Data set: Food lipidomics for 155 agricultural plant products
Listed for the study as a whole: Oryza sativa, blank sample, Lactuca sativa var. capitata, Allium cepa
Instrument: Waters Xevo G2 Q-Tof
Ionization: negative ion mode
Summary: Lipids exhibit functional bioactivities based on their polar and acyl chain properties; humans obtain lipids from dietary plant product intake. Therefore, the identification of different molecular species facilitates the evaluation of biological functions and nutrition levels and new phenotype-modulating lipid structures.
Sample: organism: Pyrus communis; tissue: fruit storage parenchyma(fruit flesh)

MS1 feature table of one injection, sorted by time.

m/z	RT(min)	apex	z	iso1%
144.882	8.58	5.3e2	-	-
669.459	8.60	5.6e2	-	-
180.839	8.67	6.5e2	-	-
180.842	8.69	6.6e2	-	-
691.434	8.71	5.9e2	1	48
109.040	8.72	7.3e2	-	-
144.882	8.72	5.8e2	-	-
180.839	8.72	8.5e2	-	-
693.446	8.80	5.2e2	-	-
180.839	8.81	9.5e2	-	-
322.716	8.85	5.8e2	-	-
219.848	8.87	5.7e2	-	-
221.841	8.88	6.2e2	-	-
180.838	8.96	5.8e2	-	-
219.848	8.97	7.0e2	-	-
144.886	8.97	6.4e2	-	-
109.042	8.99	5.3e2	-	-
176.843	9.00	1.2e3	-	-
219.843	9.01	5.9e2	-	-
158.976	9.06	1.0e3	-	-
109.041	9.06	5.3e2	-	-
109.038	9.09	7.7e2	-	-
669.450	9.12	5.4e2	-	-
180.841	9.23	7.5e2	-	-
669.442	9.27	6.2e2	1	26
142.879	9.28	7.5e2	-	-
158.975	9.28	8.0e2	-	-
180.839	9.29	8.4e2	-	-
109.041	9.31	5.7e2	-	-
180.843	9.32	7.8e2	-	-
100.933	9.35	1.0e3	-	-
195.815	9.35	6.2e2	-	-
109.041	9.35	5.7e2	-	-
158.975	9.38	9.1e2	-	-
299.202	9.41	5.8e2	-	-
322.718	9.42	5.7e2	-	-
195.809	9.44	5.5e2	-	-
180.842	9.51	8.6e2	-	-
669.447	9.51	7.5e2	-	-
691.447	9.53	6.4e2	-	-
322.713	9.57	7.1e2	-	-
176.843	9.59	1.2e3	-	-
100.934	9.60	9.4e2	-	-
109.041	9.61	7.0e2	-	-
158.975	9.63	1.1e3	-	-
322.720	9.65	5.6e2	-	-
176.841	9.67	8.8e2	-	-
669.451	9.67	6.3e2	-	-
109.040	9.77	5.6e2	-	-
695.458	9.77	5.6e2	-	-
180.839	9.81	9.6e2	-	-
109.040	9.84	8.4e2	-	-
320.719	9.95	5.6e2	-	-
100.934	9.95	1.1e3	-	-
180.841	9.95	1.0e3	-	-
299.205	9.98	7.5e2	-	-
158.975	10.00	9.6e2	-	-
695.474	10.04	6.5e2	1	27
144.879	10.11	5.7e2	-	-
299.203	10.11	5.5e2	-	-
146.962	10.16	7.2e2	-	-
696.477	10.16	5.2e2	-	-
180.839	10.17	1.0e3	-	-
158.974	10.19	1.2e3	-	-
180.841	10.23	9.2e2	-	-
695.467	10.25	6.5e2	-	-
158.980	10.26	7.9e2	-	-
142.883	10.33	5.5e2	-	-
109.039	10.35	6.6e2	-	-
180.840	10.40	8.6e2	-	-
299.204	10.42	7.1e2	-	-
176.843	10.47	1.5e3	-	-
180.839	10.55	8.9e2	-	-
180.840	10.60	8.4e2	-	-
299.202	10.65	5.9e2	-	-
176.843	10.65	1.2e3	-	-
144.881	10.67	5.3e2	-	-
219.843	10.70	5.7e2	-	-
109.038	10.72	6.2e2	-	-
158.975	10.82	8.2e2	-	-
176.843	10.85	1.5e3	-	-
146.963	10.85	6.3e2	-	-
299.201	10.86	5.6e2	-	-
144.878	10.87	6.8e2	-	-
109.041	10.89	6.5e2	-	-
180.837	10.90	1.1e3	-	-
180.841	10.90	1.1e3	-	-
178.842	10.92	2.1e3	-	-
180.839	10.97	9.9e2	-	-
109.040	10.98	6.7e2	-	-
158.977	10.99	8.2e2	-	-
322.714	10.99	5.5e2	-	-
180.839	11.04	9.4e2	-	-
299.200	11.04	6.1e2	-	-
146.966	11.04	5.6e2	-	-
299.204	11.09	5.9e2	-	-
158.974	11.14	9.3e2	-	-
299.206	11.14	5.9e2	-	-
180.844	11.19	5.5e2	-	-
180.839	11.24	8.6e2	-	-
178.841	11.29	2.0e3	-	-
100.932	11.29	1.2e3	-	-
158.977	11.36	5.6e2	-	-
176.840	11.36	1.2e3	-	-
318.719	11.42	5.5e2	-	-
176.843	11.47	9.5e2	-	-
109.040	11.47	5.8e2	-	-
158.975	11.48	8.1e2	-	-
176.842	11.53	1.4e3	-	-
180.839	11.58	1.1e3	-	-
299.201	11.60	6.9e2	-	-
144.880	11.63	5.3e2	-	-
158.975	11.64	6.6e2	-	-
176.842	11.69	1.1e3	-	-
299.203	11.69	5.7e2	-	-
320.719	11.78	6.7e2	-	-
158.975	11.84	7.5e2	-	-
176.843	11.95	1.7e3	-	-
180.838	11.98	7.8e2	-	-
146.966	11.98	5.9e2	-	-
299.203	12.02	6.8e2	-	-
109.040	12.14	8.0e2	-	-
299.201	12.14	6.2e2	-	-
134.889	12.14	5.3e2	-	-
146.967	12.18	6.0e2	-	-
158.977	12.18	1.1e3	-	-
320.716	12.20	6.2e2	-	-
158.979	12.20	5.4e2	-	-
299.205	12.24	5.9e2	-	-
158.976	12.25	7.6e2	-	-
176.846	12.27	1.3e3	-	-
299.202	12.33	6.4e2	-	-
669.451	12.36	5.3e2	-	-
180.840	12.36	9.4e2	-	-
100.934	12.39	8.4e2	-	-
158.974	12.40	6.4e2	-	-
158.974	12.45	1.1e3	-	-
299.205	12.48	6.4e2	-	-
180.843	12.49	7.1e2	-	-
158.974	12.62	6.9e2	-	-
176.844	12.63	1.4e3	-	-
144.882	12.66	6.5e2	-	-
691.436	12.70	5.6e2	-	-
100.931	12.71	5.2e2	-	-
180.844	12.74	9.8e2	-	-
109.041	12.75	7.1e2	-	-
158.974	12.77	5.4e2	-	-
176.846	12.77	1.1e3	-	-
158.980	12.79	5.8e2	-	-
669.448	12.81	6.2e2	-	-
671.460	12.82	5.7e2	-	-
146.966	12.82	6.4e2	-	-
695.466	12.85	5.5e2	-	-
109.045	12.93	5.2e2	-	-
176.844	12.96	1.7e3	-	-
174.958	13.00	6.4e2	-	-
178.843	13.02	2.4e3	-	-
109.041	13.03	7.0e2	-	-
174.954	13.04	5.2e2	-	-
180.840	13.05	1.1e3	-	-
174.954	13.09	7.6e2	-	-
109.041	13.14	5.2e2	-	-
174.958	13.16	5.7e2	-	-
109.040	13.20	6.5e2	-	-
187.859	13.22	6.2e2	-	-
109.039	13.28	6.1e2	-	-
180.841	13.28	7.8e2	-	-
174.960	13.29	5.3e2	-	-
197.807	13.41	6.8e2	-	-
109.040	13.42	5.9e2	-	-
132.868	13.44	6.0e2	-	-
219.845	13.48	6.6e2	-	-
144.879	13.49	5.6e2	-	-
691.425	13.50	5.4e2	-	-
109.039	13.51	6.5e2	-	-
132.867	13.54	5.3e2	-	-
109.043	13.60	5.6e2	-	-
210.950	13.63	6.3e2	-	-
134.864	13.66	7.5e2	-	-
176.842	13.69	9.4e2	-	-
132.866	13.69	7.0e2	-	-
132.867	13.77	6.2e2	-	-
180.840	13.78	7.2e2	-	-
176.843	13.78	9.0e2	-	-
219.846	13.82	5.9e2	-	-
210.950	13.88	5.6e2	-	-
134.863	13.90	8.8e2	-	-
195.809	13.93	7.0e2	-	-
132.868	13.95	5.3e2	-	-
219.846	13.97	5.5e2	-	-
219.850	14.03	7.9e2	-	-
219.845	14.10	6.3e2	-	-
320.712	14.17	5.4e2	-	-
221.843	14.26	6.4e2	-	-
219.849	14.34	6.2e2	-	-
176.843	14.36	8.9e2	-	-
197.808	14.37	5.4e2	-	-
109.036	14.43	5.7e2	-	-
176.844	14.46	1.1e3	-	-
